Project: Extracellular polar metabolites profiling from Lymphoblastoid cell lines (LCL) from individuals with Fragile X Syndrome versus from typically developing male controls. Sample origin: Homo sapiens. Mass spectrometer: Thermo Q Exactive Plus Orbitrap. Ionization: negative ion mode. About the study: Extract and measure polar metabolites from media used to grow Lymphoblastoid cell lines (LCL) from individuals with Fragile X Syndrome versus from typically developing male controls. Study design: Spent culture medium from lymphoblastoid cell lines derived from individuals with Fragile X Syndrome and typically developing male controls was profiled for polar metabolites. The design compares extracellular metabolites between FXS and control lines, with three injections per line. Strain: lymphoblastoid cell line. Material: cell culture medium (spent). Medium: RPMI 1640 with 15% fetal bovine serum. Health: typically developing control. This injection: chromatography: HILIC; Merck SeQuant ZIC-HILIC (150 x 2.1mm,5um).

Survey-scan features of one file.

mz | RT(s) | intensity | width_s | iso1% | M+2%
76.969 | 323 | 8.3e5 | 24 | - | -
115.919 | 323 | 7.8e5 | 14 | - | -
685.201 | 325 | 5.8e5 | 20 | 36 | -
89.023 | 326 | 8.5e7 | 6 | - | -
83.024 | 326 | 1.3e6 | 4 | - | -
342.097 | 328 | 5.4e5 | 20 | - | -
116.927 | 331 | 2.2e6 | 6 | - | -
128.028 | 331 | 1.1e6 | 6 | - | -
213.012 | 331 | 7.5e5 | 9 | - | -
89.023 | 333 | 4.3e7 | 9 | - | -
128.029 | 333 | 2.5e6 | 6 | - | -
126.904 | 333 | 2.4e6 | 7 | - | -
145.051 | 335 | 1.6e6 | 17 | - | -
128.018 | 335 | 5.6e5 | 7 | - | -
100.932 | 335 | 5.1e5 | 16 | - | -
128.040 | 336 | 1.7e6 | 16 | - | -
128.080 | 336 | 1.2e6 | 13 | - | -
128.045 | 336 | 8.8e5 | 7 | - | -
128.050 | 336 | 7.7e5 | 7 | - | -
227.960 | 338 | 2.4e7 | 18 | - | -
126.904 | 338 | 3.0e6 | 8 | - | -
116.927 | 338 | 2.7e6 | 7 | - | -
228.960 | 338 | 2.4e6 | 17 | 18 | -
225.966 | 338 | 1.3e6 | 17 | - | -
150.016 | 338 | 1.1e6 | 23 | - | -
279.060 | 338 | 3.5e6 | 18 | - | -
229.958 | 338 | 6.5e5 | 18 | 3 | -
128.034 | 339 | 5.8e8 | 17 | 6 | 1
94.979 | 339 | 3.8e6 | 20 | - | -
317.045 | 339 | 5.2e5 | 13 | 15 | 22
128.030 | 342 | 4.7e6 | 10 | - | -
257.078 | 342 | 4.0e6 | 13 | - | -
129.031 | 342 | 2.4e6 | 17 | - | -
315.050 | 342 | 4.9e5 | 19 | - | -
89.023 | 343 | 3.1e7 | 11 | - | -
130.086 | 345 | 4.4e7 | 34 | 7 | -
98.023 | 345 | 1.6e6 | 21 | - | -
76.969 | 345 | 1.1e6 | 23 | - | -
96.008 | 345 | 5.7e5 | 24 | - | -
106.040 | 346 | 9.6e6 | 8 | - | -
82.028 | 346 | 1.4e6 | 30 | - | -
92.024 | 346 | 1.1e6 | 6 | - | -
136.050 | 346 | 1.0e6 | 6 | - | -
82.040 | 346 | 6.7e5 | 26 | - | -
107.024 | 346 | 6.5e5 | 6 | - | -
110.035 | 346 | 4.8e5 | 6 | - | -
86.023 | 346 | 4.7e5 | 80 | - | -
136.039 | 349 | 5.0e5 | 16 | - | -
127.988 | 349 | 4.8e5 | 6 | - | -
213.012 | 350 | 7.0e5 | 13 | - | -
106.040 | 352 | 7.6e6 | 11 | - | -
121.051 | 352 | 8.7e5 | 6 | - | -
159.067 | 352 | 6.6e5 | 37 | 10 | -
148.043 | 353 | 3.7e6 | 13 | 11 | 6
126.019 | 353 | 6.0e5 | 16 | - | -
203.082 | 355 | 3.9e6 | 14 | 11 | -
144.029 | 355 | 7.6e5 | 14 | - | -
89.023 | 356 | 1.7e7 | 7 | - | -
76.969 | 356 | 9.6e5 | 7 | - | -
124.990 | 357 | 2.0e6 | 14 | 2 | 5
146.045 | 357 | 4.8e5 | 14 | - | -
189.040 | 360 | 6.1e6 | 16 | 8 | 1
76.969 | 365 | 9.2e5 | 14 | - | -
121.049 | 366 | 1.4e6 | 13 | 4 | 3
220.975 | 366 | 9.9e5 | 16 | - | -
118.040 | 366 | 8.1e5 | 21 | - | -
89.023 | 370 | 1.3e7 | 16 | - | -
93.033 | 370 | 6.4e5 | 12 | - | -
118.040 | 373 | 7.1e5 | 9 | 7 | -
93.033 | 376 | 6.4e5 | 16 | - | -
243.062 | 378 | 1.2e6 | 15 | 10 | 2
117.927 | 379 | 6.6e5 | 32 | - | -
106.040 | 382 | 7.2e6 | 16 | - | -
83.024 | 382 | 1.5e6 | 13 | 3 | -
121.051 | 382 | 6.0e5 | 23 | - | -
150.017 | 383 | 6.6e5 | 20 | 9 | 20
151.025 | 385 | 8.9e6 | 19 | 6 | -
250.951 | 385 | 1.2e6 | 16 | - | -
116.070 | 394 | 1.4e7 | 16 | 6 | 1
89.023 | 394 | 8.8e6 | 14 | - | -
98.023 | 394 | 5.1e5 | 6 | - | -
117.927 | 398 | 5.8e5 | 6 | - | -
80.964 | 404 | 5.8e5 | 59 | - | -
106.040 | 405 | 6.8e6 | 6 | - | -
107.035 | 408 | 4.0e6 | 85 | 4 | -
109.039 | 408 | 1.9e6 | 46 | 5 | -
145.051 | 408 | 1.7e6 | 24 | - | -
83.024 | 408 | 1.6e6 | 11 | 4 | -
131.035 | 408 | 1.2e6 | 43 | 7 | -
118.040 | 408 | 8.1e5 | 33 | - | -
134.035 | 408 | 7.5e5 | 35 | - | -
122.035 | 408 | 7.4e5 | 16 | - | -
120.055 | 408 | 7.3e5 | 40 | - | -
82.028 | 408 | 7.0e5 | 24 | - | -
136.050 | 408 | 6.6e5 | 22 | - | -
90.008 | 408 | 6.5e5 | 81 | - | -
121.051 | 408 | 6.5e5 | 10 | 6 | -
98.023 | 408 | 5.0e5 | 36 | - | -
81.044 | 408 | 4.8e5 | 93 | - | -
179.055 | 409 | 1.2e6 | 16 | - | -
105.018 | 409 | 7.5e5 | 19 | - | -
194.905 | 411 | 2.5e6 | 69 | - | -
146.965 | 411 | 7.7e5 | 26 | - | -
149.044 | 411 | 5.1e5 | 14 | - | -
114.055 | 412 | 1.2e7 | 14 | 5 | 1
265.044 | 413 | 5.5e5 | 13 | - | -
180.066 | 414 | 1.0e7 | 16 | 10 | -
89.023 | 414 | 6.4e6 | 24 | - | -
76.969 | 414 | 1.1e6 | 56 | - | -
236.002 | 414 | 4.9e5 | 13 | 8 | -
383.123 | 414 | 1.1e6 | 11 | 19 | 3
151.060 | 415 | 1.7e6 | 16 | 5 | -
250.986 | 415 | 5.3e5 | 16 | - | -
168.077 | 415 | 5.0e5 | 16 | - | -
121.051 | 417 | 7.3e5 | 9 | - | -
202.048 | 417 | 5.3e5 | 20 | 10 | -
93.033 | 419 | 7.0e5 | 57 | - | -
121.051 | 422 | 4.9e5 | 6 | - | -
117.927 | 424 | 6.6e5 | 32 | - | -
116.927 | 425 | 5.7e6 | 83 | - | -
78.917 | 427 | 2.0e6 | 6 | - | -
80.915 | 427 | 1.5e6 | 6 | - | -
242.052 | 427 | 6.9e5 | 10 | - | -
135.029 | 428 | 1.6e7 | 17 | 4 | -
323.079 | 428 | 1.8e6 | 16 | 10 | -
136.890 | 429 | 2.2e6 | 4 | - | -
136.050 | 429 | 4.8e5 | 7 | - | -
130.086 | 431 | 1.9e6 | 6 | - | -
128.034 | 431 | 1.1e6 | 9 | - | -
278.981 | 431 | 9.9e5 | 16 | 11 | -
137.891 | 431 | 5.2e5 | 4 | - | -
80.915 | 432 | 4.6e6 | 7 | - | -
258.982 | 432 | 3.5e6 | 15 | 7 | 101
180.841 | 432 | 1.4e6 | 10 | - | -
178.843 | 432 | 1.3e6 | 10 | - | -
76.969 | 432 | 1.1e6 | 4 | - | -
101.023 | 432 | 1.0e6 | 9 | - | -
131.035 | 434 | 1.0e6 | 7 | - | -
143.034 | 434 | 8.6e5 | 9 | 7 | -
87.007 | 434 | 7.9e5 | 10 | - | -
75.007 | 434 | 4.9e5 | 20 | - | -
71.012 | 435 | 9.8e5 | 16 | - | -
101.023 | 437 | 1.3e6 | 11 | - | -
76.969 | 437 | 1.1e6 | 14 | - | -
161.045 | 438 | 6.9e6 | 14 | 7 | -
113.023 | 438 | 3.0e6 | 16 | 7 | -
132.899 | 438 | 2.3e6 | 21 | - | -
87.007 | 438 | 9.8e5 | 13 | - | -
143.034 | 438 | 9.1e5 | 10 | - | -
125.023 | 438 | 8.4e5 | 16 | - | -
85.028 | 438 | 7.3e5 | 17 | - | -
335.050 | 438 | 7.2e5 | 11 | 10 | 1
134.894 | 440 | 4.5e7 | 34 | - | -
136.891 | 440 | 1.5e7 | 34 | - | -
135.894 | 440 | 5.6e6 | 34 | 6 | 32
215.032 | 441 | 3.4e7 | 14 | 7 | 34
179.055 | 441 | 3.3e6 | 16 | 6 | -
167.020 | 442 | 2.6e7 | 11 | 6 | 1
132.056 | 442 | 2.0e6 | 6 | 9 | -
131.035 | 442 | 1.4e6 | 6 | - | -
148.051 | 442 | 1.0e6 | 9 | - | -
366.109 | 442 | 1.0e6 | 22 | - | -
133.051 | 442 | 9.8e5 | 9 | - | -
157.051 | 442 | 9.4e5 | 9 | - | -
171.067 | 442 | 8.6e5 | 9 | - | -
92.024 | 442 | 8.5e5 | 9 | - | -
121.051 | 442 | 8.3e5 | 9 | - | -
163.062 | 442 | 8.1e5 | 9 | - | -
136.050 | 442 | 8.0e5 | 9 | - | -
118.040 | 442 | 7.9e5 | 9 | - | -
165.004 | 442 | 7.8e5 | 19 | - | -
130.040 | 442 | 7.6e5 | 9 | - | -
173.092 | 442 | 6.9e5 | 16 | - | -
90.008 | 442 | 6.6e5 | 13 | - | -
98.023 | 442 | 5.5e5 | 16 | - | -
175.062 | 442 | 5.2e5 | 9 | - | -
290.088 | 442 | 5.2e5 | 13 | 15 | 9
93.008 | 442 | 4.8e5 | 9 | - | -
367.105 | 443 | 3.7e6 | 22 | 14 | 3
162.841 | 444 | 6.0e6 | 6 | - | -
166.012 | 444 | 9.6e5 | 9 | 21 | -
209.787 | 444 | 6.6e5 | 11 | - | -
342.912 | 444 | 6.5e5 | 7 | - | -
165.040 | 445 | 2.4e6 | 13 | 5 | -
208.789 | 445 | 9.5e5 | 10 | - | -
206.791 | 445 | 6.0e5 | 10 | - | -
210.786 | 445 | 5.6e5 | 9 | - | -
283.030 | 445 | 1.5e6 | 9 | 5 | 4
319.007 | 445 | 5.2e5 | 8 | 22 | 40
89.023 | 447 | 9.6e6 | 17 | - | -
96.968 | 447 | 3.5e6 | 10 | - | -
114.030 | 448 | 6.8e5 | 7 | - | -
132.867 | 448 | 5.0e5 | 27 | - | -
136.876 | 448 | 5.0e5 | 7 | - | -
106.040 | 450 | 7.6e6 | 4 | - | -
131.035 | 450 | 1.1e6 | 6 | - | -
148.051 | 450 | 7.6e5 | 6 | - | -
92.024 | 450 | 7.2e5 | 6 | - | -
121.051 | 450 | 6.9e5 | 6 | - | -
122.035 | 450 | 6.6e5 | 6 | - | -
136.050 | 450 | 6.6e5 | 6 | - | -
133.051 | 450 | 5.9e5 | 6 | - | -
163.061 | 450 | 5.9e5 | 6 | - | -
118.040 | 450 | 5.8e5 | 6 | - | -
162.841 | 451 | 7.6e6 | 4 | - | -
157.036 | 451 | 7.1e6 | 14 | 6 | -
98.966 | 451 | 2.0e6 | 23 | - | -
138.874 | 451 | 6.2e5 | 14 | - | -
178.858 | 451 | 5.0e5 | 19 | - | -
96.968 | 452 | 5.0e6 | 9 | - | -
128.891 | 452 | 1.7e6 | 10 | 12 | -
286.912 | 452 | 5.8e5 | 16 | - | -
232.924 | 452 | 5.2e5 | 16 | - | -
106.040 | 454 | 4.2e6 | 9 | - | -
92.927 | 454 | 1.5e6 | 19 | - | -
99.924 | 454 | 9.0e5 | 16 | - | -
180.859 | 454 | 7.8e5 | 17 | - | -
76.969 | 454 | 6.6e5 | 7 | - | -
217.048 | 455 | 2.5e7 | 14 | 7 | 34
89.023 | 455 | 1.2e7 | 13 | - | -
181.071 | 455 | 8.8e6 | 19 | 7 | 1
285.046 | 455 | 2.6e6 | 13 | 5 | -
130.888 | 455 | 2.0e6 | 14 | 12 | 39
94.924 | 455 | 1.1e6 | 17 | - | -
371.137 | 455 | 7.6e5 | 12 | 14 | 3
284.049 | 455 | 7.0e5 | 13 | - | -
207.068 | 455 | 6.1e5 | 13 | - | -
131.035 | 458 | 6.5e5 | 6 | - | -
164.838 | 460 | 9.8e6 | 19 | - | -
162.841 | 460 | 8.2e6 | 4 | - | -
163.839 | 460 | 7.1e6 | 22 | - | -
165.836 | 460 | 6.9e6 | 22 | - | -
166.834 | 460 | 4.1e6 | 19 | - | -
167.833 | 460 | 2.1e6 | 20 | - | -
245.043 | 460 | 1.9e6 | 17 | 9 | 38
168.831 | 460 | 1.3e6 | 20 | - | -
144.865 | 460 | 6.2e5 | 19 | - | -
326.065 | 460 | 5.0e5 | 6 | 14 | 38
290.088 | 461 | 1.3e6 | 7 | 11 | 3
198.808 | 461 | 1.2e6 | 22 | - | -
76.969 | 461 | 8.8e5 | 6 | - | -
275.054 | 461 | 5.9e5 | 17 | 12 | 40
106.040 | 462 | 3.9e6 | 6 | - | -
132.899 | 462 | 2.3e6 | 12 | - | -
137.891 | 462 | 1.7e6 | 9 | - | -
200.806 | 462 | 1.4e6 | 22 | - | -
202.803 | 462 | 7.5e5 | 20 | - | -
87.007 | 462 | 6.9e5 | 6 | - | -
153.868 | 464 | 2.0e6 | 7 | - | -
71.012 | 464 | 1.3e6 | 6 | - | -
155.865 | 464 | 1.1e6 | 9 | - | -
197.807 | 464 | 4.8e5 | 9 | - | -
76.969 | 467 | 1.2e6 | 6 | - | -
145.051 | 467 | 8.5e5 | 17 | - | -
75.007 | 467 | 8.0e5 | 4 | - | -
83.024 | 467 | 7.9e5 | 10 | - | -
71.012 | 468 | 3.0e6 | 4 | - | -
101.023 | 468 | 2.4e6 | 9 | - | -
369.121 | 468 | 8.9e5 | 16 | - | -
89.023 | 470 | 9.1e6 | 11 | - | -
216.036 | 470 | 2.5e6 | 33 | - | -
308.099 | 470 | 1.7e6 | 11 | - | -
215.032 | 473 | 3.6e7 | 33 | - | -
217.029 | 473 | 1.2e7 | 33 | 7 | 2
106.040 | 473 | 2.4e6 | 9 | - | -
87.007 | 473 | 1.8e6 | 13 | - | -
130.086 | 473 | 1.8e6 | 17 | - | -
119.034 | 473 | 1.1e6 | 10 | - | -
118.050 | 474 | 1.1e7 | 11 | 5 | 2
298.114 | 474 | 3.3e6 | 10 | 10 | -
85.028 | 474 | 2.3e6 | 11 | - | -
95.013 | 474 | 7.4e5 | 10 | - | -
71.012 | 475 | 4.5e6 | 7 | - | -
74.023 | 475 | 6.7e5 | 10 | - | -
165.039 | 478 | 3.6e6 | 14 | 6 | -
242.052 | 478 | 1.6e6 | 27 | - | -
95.013 | 478 | 8.1e5 | 6 | - | -
83.012 | 478 | 6.6e5 | 16 | - | -
88.039 | 480 | 4.5e6 | 6 | - | -
76.969 | 480 | 1.6e6 | 7 | - | -
130.086 | 480 | 1.6e6 | 9 | - | -
119.034 | 480 | 1.4e6 | 4 | - | -
94.979 | 482 | 6.5e6 | 31 | - | -
114.027 | 482 | 6.2e5 | 17 | - | -
487.000 | 482 | 6.0e5 | 26 | 17 | -
310.115 | 483 | 6.8e6 | 11 | 11 | 2
130.050 | 484 | 1.5e7 | 14 | 6 | -
547.169 | 484 | 2.6e6 | 20 | 21 | 6
546.173 | 484 | 6.9e5 | 19 | - | -
91.029 | 484 | 5.4e5 | 16 | - | -
88.039 | 485 | 8.0e6 | 6 | - | -
116.927 | 485 | 7.4e6 | 30 | - | -
179.055 | 485 | 7.3e6 | 26 | 7 | 2
295.043 | 485 | 2.0e6 | 16 | 11 | 10
424.032 | 485 | 4.9e5 | 13 | 22 | -
367.105 | 486 | 2.5e7 | 25 | 14 | 3
366.109 | 486 | 6.2e6 | 25 | - | -
325.184 | 486 | 8.4e5 | 31 | - | -
161.045 | 487 | 1.2e7 | 31 | 7 | 2
89.023 | 487 | 1.1e7 | 8 | - | -
101.023 | 487 | 5.3e6 | 27 | 5 | -
85.028 | 487 | 3.0e6 | 20 | 5 | -
87.007 | 487 | 2.2e6 | 16 | - | -
117.927 | 487 | 8.7e5 | 17 | - | -
72.992 | 487 | 7.7e5 | 28 | - | -
159.029 | 487 | 5.8e5 | 30 | - | -
97.028 | 487 | 5.5e5 | 18 | - | -
73.028 | 487 | 5.4e5 | 31 | - | -
111.007 | 487 | 5.1e5 | 16 | - | -
113.023 | 488 | 1.3e7 | 27 | - | -
127.050 | 488 | 5.6e6 | 6 | - | -
143.034 | 488 | 2.8e6 | 24 | 9 | -
125.023 | 488 | 1.3e6 | 26 | - | -
99.007 | 488 | 8.7e5 | 31 | - | -
145.051 | 488 | 7.2e5 | 14 | - | -
359.120 | 488 | 5.6e5 | 20 | 17 | -
129.018 | 488 | 5.2e5 | 33 | - | -
71.012 | 490 | 6.5e6 | 4 | 5 | -
154.061 | 490 | 5.7e6 | 30 | 7 | -
134.894 | 490 | 2.0e6 | 13 | - | -
75.007 | 490 | 1.7e6 | 23 | - | -
76.969 | 490 | 1.7e6 | 4 | - | -
83.012 | 491 | 8.8e5 | 16 | - | -
114.027 | 491 | 7.1e5 | 11 | - | -
107.036 | 491 | 7.1e5 | 6 | - | -
141.018 | 491 | 5.2e5 | 30 | - | -
555.155 | 491 | 5.1e5 | 11 | 22 | 5
195.050 | 492 | 9.5e6 | 14 | 6 | 1
307.115 | 492 | 2.2e6 | 15 | 15 | 2
131.045 | 492 | 1.4e6 | 6 | - | -
131.034 | 492 | 1.2e6 | 30 | - | -
145.054 | 492 | 1.0e6 | 7 | - | -
112.050 | 492 | 7.5e5 | 20 | - | -
145.051 | 492 | 6.4e5 | 4 | - | -
279.982 | 492 | 5.9e5 | 34 | - | -
187.072 | 492 | 5.2e5 | 14 | - | -
149.044 | 492 | 5.0e5 | 30 | - | -
325.125 | 494 | 9.1e6 | 12 | 13 | 2
278.981 | 494 | 6.7e6 | 34 | - | -
383.100 | 494 | 1.9e6 | 13 | 17 | -
124.006 | 495 | 1.3e7 | 16 | - | -
100.932 | 495 | 1.7e6 | 6 | - | -
115.919 | 495 | 1.3e6 | 7 | - | -
126.002 | 495 | 6.9e5 | 14 | - | -
495.164 | 495 | 5.5e5 | 9 | - | -
113.034 | 497 | 9.7e5 | 6 | - | -
101.071 | 497 | 9.6e5 | 16 | - | -
116.070 | 497 | 5.9e5 | 71 | - | -
382.104 | 497 | 5.2e5 | 11 | - | -
493.120 | 497 | 5.0e5 | 14 | - | -
145.061 | 498 | 2.2e8 | 16 | 0 | -
127.050 | 498 | 1.9e7 | 16 | 6 | 2
146.064 | 498 | 1.2e7 | 16 | 2 | 1
94.979 | 498 | 6.8e6 | 13 | - | -
106.040 | 498 | 6.7e6 | 6 | 6 | 2
107.035 | 498 | 3.5e6 | 10 | - | -
109.039 | 498 | 2.5e6 | 16 | 5 | -
76.969 | 498 | 1.9e6 | 8 | - | -
132.056 | 498 | 1.6e6 | 17 | - | -
125.034 | 498 | 1.1e6 | 16 | - | -
167.043 | 498 | 9.2e5 | 20 | - | -
121.051 | 498 | 9.0e5 | 6 | - | -
120.056 | 498 | 6.9e5 | 18 | - | -
133.051 | 498 | 6.1e5 | 18 | - | -
118.040 | 498 | 5.9e5 | 45 | - | -
163.062 | 498 | 5.4e5 | 40 | - | -
136.050 | 498 | 5.3e5 | 34 | - | -
292.059 | 498 | 5.2e5 | 14 | 10 | 4
92.024 | 498 | 5.2e5 | 40 | - | -
105.045 | 498 | 5.0e5 | 6 | - | -
130.040 | 498 | 4.9e5 | 6 | - | -
101.023 | 499 | 2.2e6 | 7 | - | -
146.058 | 499 | 1.6e6 | 16 | - | -
290.088 | 499 | 1.3e6 | 6 | 16 | 4
82.028 | 499 | 1.1e6 | 17 | - | -
114.055 | 499 | 6.7e5 | 23 | - | -
333.111 | 499 | 5.9e5 | 13 | 18 | -
128.034 | 501 | 3.2e7 | 14 | 6 | -
145.055 | 501 | 1.6e6 | 8 | - | -
147.065 | 501 | 1.2e6 | 16 | - | -
98.023 | 501 | 9.8e5 | 13 | - | -
182.986 | 502 | 1.8e6 | 14 | - | -
200.997 | 502 | 1.1e6 | 14 | - | -
132.048 | 502 | 7.4e5 | 10 | - | -
113.034 | 504 | 3.1e6 | 8 | 4 | -
100.932 | 504 | 2.9e6 | 11 | - | -
313.113 | 504 | 2.0e6 | 20 | - | -
129.038 | 504 | 1.8e6 | 7 | - | -
114.018 | 504 | 1.5e6 | 10 | - | -
452.096 | 504 | 6.0e5 | 13 | 21 | -
95.024 | 504 | 4.8e5 | 17 | - | -
131.045 | 505 | 1.7e7 | 13 | - | -
93.033 | 505 | 6.9e5 | 50 | 8 | -
122.035 | 505 | 5.2e5 | 21 | - | -
134.035 | 505 | 4.7e5 | 21 | - | -
94.979 | 506 | 6.2e6 | 9 | - | -
230.039 | 506 | 4.9e5 | 11 | - | -
299.097 | 508 | 9.5e5 | 10 | 11 | 1
106.040 | 511 | 3.2e6 | 16 | - | -
131.035 | 511 | 5.8e5 | 4 | - | -
